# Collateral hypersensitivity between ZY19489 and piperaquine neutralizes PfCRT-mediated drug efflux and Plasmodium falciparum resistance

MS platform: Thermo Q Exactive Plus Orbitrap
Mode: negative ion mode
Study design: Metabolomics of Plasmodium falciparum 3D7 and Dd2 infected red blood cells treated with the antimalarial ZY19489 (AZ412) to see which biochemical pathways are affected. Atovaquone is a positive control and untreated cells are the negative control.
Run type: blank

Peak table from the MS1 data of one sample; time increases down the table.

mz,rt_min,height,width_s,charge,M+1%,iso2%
297.153,20.61,3.5e5,8,1,16,-
405.313,20.61,2.0e5,10,-,-,-
494.397,20.61,1.6e5,9,-,-,-
491.350,20.61,1.4e5,58,-,-,-
441.253,20.61,9.2e4,7,-,-,-
375.279,20.61,7.7e4,10,-,-,-
456.253,20.61,6.7e4,9,-,-,-
300.238,20.61,6.1e4,6,-,-,-
430.281,20.61,5.8e4,5,-,-,-
554.527,20.62,3.1e5,7,1,32,-
380.293,20.62,8.7e4,6,-,-,-
451.290,20.62,6.2e4,10,-,-,-
267.216,20.63,8.8e4,20,-,-,-
352.214,20.63,8.8e4,6,-,-,-
368.245,20.64,5.1e5,7,1,20,-
464.302,20.64,4.9e5,6,1,26,-
467.277,20.64,2.4e5,6,1,24,-
374.234,20.64,2.4e5,6,1,31,-
363.266,20.64,1.5e5,48,-,-,-
423.287,20.65,2.5e5,63,1,26,-
254.177,20.65,2.3e5,5,-,-,-
410.365,20.65,8.3e4,11,-,-,-
254.249,20.66,2.8e5,5,-,-,-
441.370,20.66,2.2e5,13,1,29,-
372.276,20.66,1.3e5,12,-,-,-
267.197,20.66,9.5e4,6,-,-,-
429.277,20.66,7.4e4,29,-,-,-
381.349,20.66,6.7e4,3,-,-,-
295.239,20.66,6.6e4,8,-,-,-
378.229,20.67,4.8e5,6,1,23,-
328.286,20.67,2.1e5,9,-,-,-
360.219,20.67,1.5e5,21,-,-,-
313.182,20.67,1.0e5,4,-,-,-
552.475,20.67,8.9e4,10,-,-,-
373.263,20.67,8.6e4,5,-,-,-
443.269,20.67,8.2e4,10,-,-,-
333.255,20.67,6.5e4,6,-,-,-
456.345,20.67,6.3e4,8,-,-,-
540.475,20.67,6.2e4,6,-,-,-
483.308,20.67,6.1e4,4,-,-,-
495.381,20.67,6.0e4,9,-,-,-
407.292,20.68,3.9e5,8,1,25,-
475.318,20.68,2.5e5,13,1,28,-
408.240,20.68,1.6e5,5,-,-,-
429.326,20.68,1.2e5,6,-,-,-
469.284,20.68,1.1e5,5,-,-,-
536.407,20.68,6.6e4,9,-,-,-
442.410,20.68,6.4e4,12,-,-,-
392.282,20.68,6.3e4,10,-,-,-
440.358,20.68,6.3e4,4,-,-,-
483.381,20.68,5.8e4,16,-,-,-
362.271,20.69,2.8e5,5,1,23,-
493.329,20.69,2.7e5,10,1,29,-
366.266,20.69,2.3e5,13,-,-,-
401.258,20.69,1.6e5,10,-,-,-
437.376,20.69,1.0e5,6,-,-,-
352.323,20.69,7.1e4,2,-,-,-
528.475,20.69,6.2e4,10,-,-,-
372.332,20.69,6.1e4,5,-,-,-
468.297,20.69,5.9e4,12,-,-,-
463.283,20.69,5.9e4,5,-,-,-
480.345,20.69,5.7e4,24,-,-,-
404.245,20.69,5.4e4,6,-,-,-
290.177,20.70,1.2e5,7,-,-,-
345.240,20.70,1.0e5,9,-,-,-
285.227,20.70,9.1e4,6,-,-,-
358.239,20.70,7.2e4,10,-,-,-
374.247,20.70,5.9e4,4,-,-,-
429.240,20.70,5.8e4,3,-,-,-
305.176,20.71,4.8e5,5,1,20,-
398.292,20.71,2.4e5,19,1,26,77
445.278,20.71,1.9e5,5,-,-,-
334.203,20.71,9.5e4,8,-,-,-
477.370,20.71,8.2e4,15,-,-,-
391.297,20.71,6.5e4,10,-,-,-
415.297,20.71,5.6e4,5,-,-,-
320.200,20.71,5.4e4,2,-,-,-
460.308,20.72,4.4e5,5,-,-,-
446.275,20.72,3.7e5,5,1,18,-
436.263,20.72,8.0e4,3,-,-,-
299.223,20.72,7.9e4,5,-,-,-
382.276,20.72,7.2e4,3,-,-,-
466.293,20.72,7.0e4,5,-,-,-
315.266,20.72,5.7e4,4,-,-,-
439.274,20.73,2.4e5,5,1,25,-
389.282,20.73,1.5e5,18,1,40,-
399.360,20.73,1.1e5,8,-,-,-
493.402,20.73,5.7e4,12,-,-,-
484.413,20.74,3.0e5,6,1,29,-
535.376,20.74,1.2e5,9,-,-,-
269.224,20.74,1.1e5,7,-,-,-
263.166,20.74,9.2e4,6,-,-,-
446.292,20.74,8.5e4,9,-,-,-
426.287,20.74,8.2e4,38,-,-,-
485.397,20.74,5.9e4,8,-,-,-
436.319,20.74,5.6e4,5,-,-,-
479.313,20.75,2.8e5,58,1,26,-
441.407,20.75,2.2e5,15,-,-,-
507.344,20.75,1.0e5,88,-,-,-
416.322,20.75,8.2e4,15,-,-,-
468.345,20.75,7.8e4,9,-,-,-
405.290,20.75,7.4e4,3,-,-,-
407.269,20.75,6.7e4,8,-,-,-
407.256,20.75,6.6e4,6,-,-,-
444.389,20.75,6.0e4,9,-,-,-
579.475,20.75,5.6e4,12,-,-,-
271.228,20.76,4.4e5,9,1,17,-
477.334,20.76,3.3e5,7,1,32,-
256.192,20.76,2.2e5,6,-,-,-
369.313,20.76,1.3e5,9,-,-,-
433.248,20.76,8.5e4,3,-,-,-
453.290,20.76,8.4e4,5,-,-,-
397.381,20.76,7.9e4,4,-,-,-
533.433,20.76,7.8e4,4,-,-,-
485.433,20.76,7.1e4,9,-,-,-
420.324,20.76,6.8e4,24,-,-,-
454.329,20.76,6.7e4,14,-,-,-
479.277,20.76,5.8e4,3,-,-,-
346.260,20.77,1.4e5,6,-,-,-
365.318,20.77,1.1e5,5,-,-,-
512.287,20.77,7.2e4,3,-,-,-
416.302,20.77,5.7e4,5,-,-,-
323.235,20.78,2.9e5,6,1,19,-
433.357,20.78,1.8e5,6,-,-,-
344.224,20.78,1.7e5,6,-,-,-
390.339,20.78,1.5e5,5,-,-,-
503.313,20.78,7.6e4,67,-,-,-
420.360,20.79,2.0e5,5,1,29,-
467.386,20.79,1.8e5,8,1,28,-
269.249,20.79,1.7e5,15,-,-,-
480.297,20.79,8.8e4,60,-,-,-
433.321,20.79,8.1e4,5,-,-,-
261.197,20.79,7.8e4,5,-,-,-
363.302,20.79,7.3e4,5,-,-,-
473.339,20.79,7.0e4,82,-,-,-
473.303,20.79,6.9e4,30,-,-,-
471.264,20.79,6.6e4,12,-,-,-
438.306,20.79,6.4e4,19,-,-,-
456.253,20.79,6.3e4,6,-,-,-
347.271,20.79,5.7e4,4,-,-,-
474.263,20.79,5.7e4,4,-,-,-
282.171,20.79,5.4e4,16,-,-,-
428.258,20.79,4.2e5,5,1,22,38
401.303,20.79,3.7e5,6,1,23,-
452.303,20.79,3.6e5,5,1,25,-
438.287,20.79,2.8e5,8,1,23,-
451.355,20.79,2.0e5,8,-,-,-
329.245,20.79,1.2e5,8,-,-,-
403.238,20.79,1.2e5,9,-,-,-
428.322,20.79,1.0e5,27,-,-,-
556.434,20.79,9.5e4,15,-,-,-
519.345,20.79,9.3e4,79,-,-,-
460.248,20.79,8.1e4,18,-,-,-
382.297,20.79,7.7e4,5,-,-,-
461.324,20.79,7.5e4,3,-,-,-
555.531,20.79,7.1e4,2,-,-,-
549.355,20.79,6.5e4,53,-,-,-
443.293,20.79,5.8e4,10,-,-,-
486.392,20.79,5.7e4,12,-,-,-
468.297,20.79,5.6e4,10,-,-,-
492.407,20.80,1.3e5,11,-,-,-
455.277,20.80,1.2e5,5,-,-,-
332.260,20.80,9.8e4,4,-,-,-
331.240,20.80,9.1e4,7,-,-,-
524.444,20.80,8.0e4,12,-,-,-
399.266,20.80,6.6e4,9,-,-,-
475.295,20.80,6.3e4,6,-,-,-
258.208,20.80,5.8e4,5,-,-,-
535.340,20.80,5.4e4,19,-,-,-
498.428,20.81,2.0e5,22,1,30,-
440.314,20.81,1.9e5,5,-,-,-
393.313,20.81,1.3e5,11,-,-,-
333.255,20.81,9.0e4,12,-,-,-
415.297,20.81,6.5e4,12,-,-,-
429.289,20.81,6.3e4,6,-,-,-
501.334,20.81,5.7e4,21,-,-,-
297.244,20.82,1.3e5,6,-,-,-
307.240,20.83,6.7e4,5,-,-,-
353.282,20.84,5.2e5,12,-,-,-
360.240,20.84,3.3e5,6,1,18,-
252.161,20.84,2.9e5,7,1,17,-
450.306,20.84,1.8e5,6,-,-,-
485.279,20.84,1.5e5,5,-,-,-
367.297,20.84,1.3e5,19,-,-,-
493.365,20.84,1.3e5,18,-,-,-
447.362,20.84,9.4e4,5,-,-,-
428.314,20.84,8.1e4,15,-,-,-
388.251,20.84,8.0e4,52,-,-,-
345.255,20.84,7.0e4,6,-,-,-
283.239,20.84,6.7e4,9,-,-,-
541.459,20.84,6.4e4,15,-,-,-
470.397,20.84,6.3e4,32,-,-,-
321.255,20.84,6.3e4,3,-,-,-
329.282,20.84,6.2e4,7,-,-,-
476.386,20.84,6.0e4,5,-,-,-
444.308,20.84,5.5e4,9,-,-,-
523.376,20.85,5.1e5,6,1,30,-
452.339,20.85,2.3e5,11,1,25,-
415.355,20.85,2.0e5,8,-,-,-
440.258,20.85,2.0e5,6,1,31,31
354.313,20.85,1.4e5,6,-,-,-
457.285,20.85,1.4e5,19,-,-,-
489.334,20.85,1.4e5,66,-,-,-
390.290,20.85,1.3e5,5,-,-,-
430.301,20.85,1.0e5,8,-,-,-
268.228,20.85,6.0e4,3,-,-,-
400.319,20.85,5.6e4,3,-,-,-
400.291,20.86,6.1e4,11,-,-,-
384.296,20.86,5.8e4,24,-,-,-
346.239,20.87,3.1e5,6,1,20,-
450.287,20.87,2.8e5,23,1,26,-
372.232,20.87,8.2e4,5,-,-,-
337.258,20.87,7.8e4,5,-,-,-
467.277,20.87,6.1e4,4,-,-,-
391.269,20.87,5.3e4,7,-,-,-
357.277,20.88,4.6e5,9,1,20,-
325.287,20.88,9.8e4,5,-,-,-
362.247,20.88,8.7e4,5,-,-,-
388.227,20.88,7.5e4,5,-,-,-
395.256,20.88,5.6e4,6,-,-,-
569.546,20.88,5.4e4,2,-,-,-
361.263,20.89,1.7e5,5,-,-,-
426.243,20.89,1.0e5,7,-,-,-
455.269,20.89,8.0e4,49,-,-,-
414.315,20.89,6.1e4,6,-,-,-
475.262,20.89,6.1e4,2,-,-,-
279.164,20.90,5.0e5,4,1,14,-
279.233,20.90,2.3e5,8,-,-,-
473.360,20.90,9.4e4,13,-,-,-
346.203,20.90,7.1e4,6,-,-,-
487.376,20.90,6.1e4,11,-,-,-
430.282,20.91,3.6e5,5,1,23,-
441.370,20.91,3.1e5,7,1,23,-
379.297,20.91,1.6e5,19,-,-,-
414.287,20.91,1.6e5,21,-,-,-
262.181,20.91,1.4e5,7,-,-,-
361.271,20.91,1.1e5,9,-,-,-
517.329,20.91,7.2e4,65,-,-,-
473.324,20.91,6.8e4,8,-,-,-
381.349,20.91,6.6e4,5,-,-,-
317.213,20.91,6.4e4,5,-,-,-
467.422,20.91,6.2e4,5,-,-,-
451.391,20.91,6.1e4,5,-,-,-
469.438,20.92,1.2e5,11,-,-,-
555.531,20.92,6.1e4,4,-,-,-
419.292,20.93,4.7e5,33,1,28,-
314.271,20.93,2.2e5,13,-,-,-
431.305,20.93,9.4e4,8,-,-,-
372.255,20.93,9.3e4,6,-,-,-
468.345,20.93,6.9e4,8,-,-,-
357.240,20.94,3.6e5,5,1,17,-
379.261,20.94,2.6e5,6,1,23,-
547.358,20.94,2.0e5,9,1,24,-
546.363,20.94,1.0e5,8,-,-,-
475.393,20.94,6.7e4,10,-,-,-
410.365,20.94,6.6e4,9,-,-,-
411.360,20.95,2.0e5,7,1,25,-
439.282,20.95,1.9e5,6,-,-,-
630.524,20.95,1.1e5,16,-,-,-
279.197,20.95,9.3e4,5,-,-,-
447.336,20.95,8.0e4,7,-,-,-
395.264,20.95,7.7e4,5,-,-,-
481.329,20.96,3.4e5,17,1,27,-
376.250,20.96,2.2e5,12,1,26,-
497.397,20.96,7.4e4,60,-,-,-
287.234,20.96,7.2e4,4,-,-,-
337.287,20.97,4.2e5,6,1,22,-
485.397,20.97,6.0e4,22,-,-,-
316.229,20.97,5.4e4,4,-,-,-
258.208,20.98,4.0e5,5,1,18,-
309.219,20.98,3.0e5,5,1,20,-
383.292,20.98,2.5e5,36,-,-,-
421.381,20.98,2.4e5,16,1,28,-
389.246,20.98,1.9e5,6,-,-,-
466.366,20.98,1.7e5,6,-,-,-
398.311,20.98,1.4e5,12,-,-,-
459.300,20.98,1.2e5,16,-,-,-
373.263,20.98,1.1e5,7,-,-,-
364.233,20.98,8.1e4,5,-,-,-
569.232,20.98,7.9e4,4,-,-,-
496.292,20.98,7.6e4,6,-,-,-
458.269,20.98,6.7e4,5,-,-,-
428.350,20.98,6.5e4,8,-,-,-
514.459,20.98,6.2e4,6,-,-,-
408.332,20.98,6.0e4,9,-,-,-
295.203,20.98,5.7e4,9,-,-,-
459.288,20.98,5.7e4,10,-,-,-
739.513,20.98,5.5e4,8,-,-,-
363.237,20.98,5.4e4,5,-,-,-
454.318,20.98,5.4e4,5,-,-,-
293.188,20.99,3.2e5,5,1,17,-
471.300,20.99,1.8e5,5,1,37,-
435.324,20.99,1.5e5,23,-,-,-
341.318,20.99,1.3e5,12,-,-,-
350.282,20.99,8.3e4,5,-,-,-
498.319,20.99,5.9e4,4,-,-,-
439.319,21.01,4.5e5,13,1,27,-
401.339,21.01,3.7e5,12,1,25,-
485.280,21.01,2.3e5,5,1,25,29
416.322,21.01,8.8e4,6,-,-,-
258.150,21.01,8.1e4,5,-,-,-
439.391,21.01,8.1e4,6,-,-,-
290.224,21.01,7.0e4,4,-,-,-
570.513,21.01,6.1e4,13,-,-,-
410.211,21.01,5.7e4,2,-,-,-
353.201,21.02,3.8e5,4,1,15,-
440.258,21.02,3.3e5,5,1,29,32
374.234,21.02,1.9e5,5,-,-,-
484.348,21.02,1.3e5,7,-,-,-
470.361,21.02,9.2e4,12,-,-,-
283.228,21.02,9.2e4,6,-,-,-
512.298,21.02,7.7e4,4,-,-,-
263.166,21.02,7.5e4,5,-,-,-
498.392,21.02,6.7e4,31,-,-,-
509.396,21.02,5.8e4,7,-,-,-
376.323,21.03,3.2e5,12,1,28,-
403.297,21.03,3.2e5,9,1,26,-
269.213,21.03,2.5e5,5,-,-,-
473.397,21.03,1.7e5,19,1,36,-
467.277,21.03,1.2e5,5,-,-,-
554.491,21.03,9.5e4,9,-,-,-
446.292,21.03,7.1e4,13,-,-,-
377.282,21.03,6.3e4,35,-,-,-
443.293,21.03,5.9e4,9,-,-,-
381.338,21.03,5.7e4,8,-,-,-
403.274,21.03,5.5e4,5,-,-,-
413.376,21.04,4.1e5,11,1,28,-
389.252,21.04,3.6e5,5,1,13,35
455.350,21.04,3.5e5,19,1,27,-
452.303,21.04,2.9e5,5,1,22,-
334.287,21.04,2.1e5,6,-,-,-
380.282,21.04,1.8e5,8,-,-,-
428.258,21.04,1.6e5,5,-,-,-
433.357,21.04,1.6e5,6,-,-,-
387.287,21.04,1.4e5,23,-,-,-
469.329,21.04,1.4e5,96,-,-,-
395.365,21.04,1.2e5,13,-,-,-
410.292,21.04,1.2e5,15,-,-,-
382.297,21.04,1.1e5,7,-,-,-
430.329,21.04,9.7e4,12,-,-,-
479.350,21.04,9.1e4,72,-,-,-
397.381,21.04,8.2e4,4,-,-,-
428.322,21.04,7.4e4,5,-,-,-
455.277,21.04,7.3e4,4,-,-,-
521.360,21.04,7.1e4,90,-,-,-
255.197,21.04,6.3e4,9,-,-,-
392.282,21.04,6.3e4,5,-,-,-
320.260,21.04,6.1e4,4,-,-,-
290.213,21.04,5.8e4,4,-,-,-
461.251,21.04,5.4e4,4,-,-,-
526.460,21.05,3.6e5,11,-,-,-
424.392,21.05,2.8e5,9,1,27,-
319.228,21.05,1.5e5,8,-,-,-
366.227,21.05,1.1e5,5,-,-,-
279.197,21.07,9.9e4,5,-,-,-
467.386,21.07,6.3e4,7,-,-,-
360.219,21.08,3.6e5,9,1,21,-
408.240,21.08,9.7e4,6,-,-,-
310.239,21.08,7.7e4,10,-,-,-
373.308,21.08,5.8e4,5,-,-,-
456.345,21.08,5.7e4,4,-,-,-
452.387,21.09,2.3e5,11,1,29,-
390.339,21.09,1.6e5,5,1,26,-
527.463,21.09,1.2e5,12,-,-,-
510.428,21.09,1.1e5,6,-,-,-
579.475,21.09,9.0e4,24,-,-,-
272.166,21.09,8.8e4,4,-,-,-
769.504,21.09,7.1e4,59,-,-,-
407.329,21.10,2.8e5,21,1,26,-
749.526,21.10,2.4e5,73,-,-,-
428.314,21.10,2.3e5,5,-,-,-
445.308,21.10,2.3e5,6,1,24,-
554.528,21.10,1.8e5,6,1,31,-
835.535,21.10,1.7e5,62,-,-,-
474.263,21.10,1.5e5,6,-,-,-
269.224,21.10,1.3e5,5,-,-,-
447.324,21.10,1.1e5,32,-,-,-
360.255,21.10,8.9e4,6,-,-,-
413.275,21.10,8.0e4,6,-,-,-
441.290,21.10,7.1e4,9,-,-,-
473.304,21.10,7.1e4,9,-,-,-
458.361,21.10,6.8e4,34,-,-,-
416.303,21.10,6.7e4,9,-,-,-
475.263,21.11,4.5e5,5,1,25,-
397.227,21.11,1.8e5,5,-,-,-
402.266,21.11,1.8e5,7,1,28,-
658.592,21.11,1.0e5,7,-,-,-
738.510,21.12,1.1e5,87,-,-,-
313.239,21.12,9.8e4,6,-,-,-
438.335,21.12,5.6e4,8,-,-,-
503.350,21.13,9.3e4,48,-,-,-
458.350,21.13,7.1e4,8,-,-,-
325.250,21.13,6.7e4,5,-,-,-
422.340,21.14,8.1e4,21,-,-,-
438.323,21.14,6.2e4,4,-,-,-
517.440,21.14,6.2e4,7,-,-,-
455.423,21.15,3.4e5,9,1,30,-
357.277,21.15,3.3e5,5,1,19,-
482.361,21.15,2.5e5,8,1,28,-
275.166,21.15,2.3e5,6,-,-,-
